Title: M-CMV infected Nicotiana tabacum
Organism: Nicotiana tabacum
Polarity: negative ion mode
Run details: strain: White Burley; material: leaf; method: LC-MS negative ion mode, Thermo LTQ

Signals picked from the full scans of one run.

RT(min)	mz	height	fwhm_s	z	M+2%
3.75	364.2	1.2e3	5	-	-
3.75	381.4	1.1e3	3	-	-
3.75	403.2	9.5e2	9	-	-
3.75	389.0	8.6e2	12	-	-
3.75	334.7	7.6e2	8	-	-
3.76	803.4	3.7e3	2	1	-
3.76	405.2	1.3e3	6	-	-
3.76	625.3	8.8e2	4	-	-
3.76	465.4	8.0e2	7	-	-
3.76	651.5	7.8e2	9	-	-
3.76	378.3	7.6e2	9	-	-
3.76	406.4	7.6e2	7	-	-
3.76	545.1	7.5e2	9	-	-
3.77	253.2	4.6e3	2	-	-
3.77	463.3	2.0e3	3	-	-
3.77	538.7	7.6e2	5	-	-
3.78	518.3	4.1e3	2	1	-
3.78	938.2	3.7e3	3	1	-
3.78	703.4	2.2e3	2	-	-
3.78	307.2	1.6e3	3	-	-
3.78	316.3	1.3e3	3	-	-
3.78	577.3	1.2e3	4	-	-
3.78	359.2	1.0e3	3	-	-
3.78	585.3	1.0e3	3	-	-
3.78	595.3	1.0e3	8	-	-
3.78	278.6	7.2e2	6	-	-
3.79	291.2	6.2e3	2	1	26
3.79	321.1	3.3e3	2	1	-
3.79	351.3	1.7e3	3	1	-
3.79	212.0	1.3e3	3	-	-
3.79	375.2	1.1e3	3	-	-
3.79	434.4	9.3e2	5	-	-
3.79	437.3	9.2e2	6	-	-
3.79	511.3	8.0e2	2	-	-
3.79	420.7	7.4e2	5	-	-
3.79	539.3	7.2e2	6	-	-
3.80	424.3	4.2e3	2	1	-
3.80	461.3	3.5e3	2	1	-
3.80	587.5	3.2e3	3	1	26
3.80	426.3	1.6e3	2	-	-
3.80	576.4	1.5e3	2	-	-
3.80	415.2	1.4e3	3	-	-
3.80	416.4	1.0e3	3	-	-
3.80	428.4	9.6e2	4	-	-
3.80	368.3	9.0e2	10	-	-
3.80	533.4	8.5e2	2	-	-
3.80	521.3	7.2e2	10	-	-
3.80	349.2	5.0e3	2	1	-
3.80	373.0	1.5e3	3	-	-
3.80	433.3	1.4e3	4	-	-
3.80	983.3	1.3e3	2	-	-
3.80	514.5	1.1e3	2	-	-
3.80	696.5	9.8e2	5	1	-
3.80	649.5	9.0e2	3	-	-
3.80	476.4	8.5e2	4	-	-
3.80	571.3	7.6e2	3	-	-
3.81	821.2	5.9e3	2	1	24
3.81	444.4	3.0e3	2	-	-
3.81	160.2	1.9e3	7	-	-
3.81	453.4	1.5e3	3	-	-
3.81	720.4	1.2e3	5	-	-
3.81	319.7	8.2e2	4	-	-
3.81	536.4	7.7e2	4	-	-
3.82	106.2	2.8e3	25	-	-
3.82	313.2	2.7e3	2	-	-
3.82	399.3	1.3e3	2	-	-
3.82	443.4	1.1e3	3	-	-
3.82	383.3	1.1e3	3	-	-
3.82	905.6	7.5e2	3	-	-
3.83	409.0	3.3e3	1	1	-
3.83	347.3	2.2e3	2	-	-
3.83	228.3	1.4e3	10	-	-
3.83	363.3	1.4e3	2	-	-
3.83	361.1	1.3e3	6	-	-
3.83	456.5	9.5e2	3	-	-
3.83	475.4	9.4e2	6	-	-
3.83	857.2	4.5e3	2	1	28
3.83	439.1	2.3e3	2	1	-
3.83	319.4	2.2e3	7	-	-
3.83	417.1	2.2e3	2	-	-
3.83	345.3	1.6e3	4	-	-
3.83	441.2	1.5e3	2	1	-
3.83	377.2	9.1e2	5	-	-
3.83	856.6	8.9e2	4	-	-
3.83	392.2	7.6e2	7	-	-
3.83	632.5	7.5e2	6	-	-
3.83	275.1	7.5e2	7	-	-
3.83	404.2	7.2e2	4	-	-
3.84	339.2	4.5e3	2	-	-
3.84	329.2	3.1e3	2	1	-
3.84	340.4	1.7e3	4	-	-
3.84	825.6	8.2e2	5	-	-
3.84	634.5	7.4e2	7	-	-
3.85	144.2	3.5e3	9	-	-
3.85	362.4	7.8e2	4	-	-
3.85	510.6	7.3e2	7	-	-
3.86	369.1	5.4e3	2	1	-
3.86	357.2	4.9e3	2	1	-
3.86	424.3	1.9e3	3	-	-
3.86	209.1	1.4e3	6	-	-
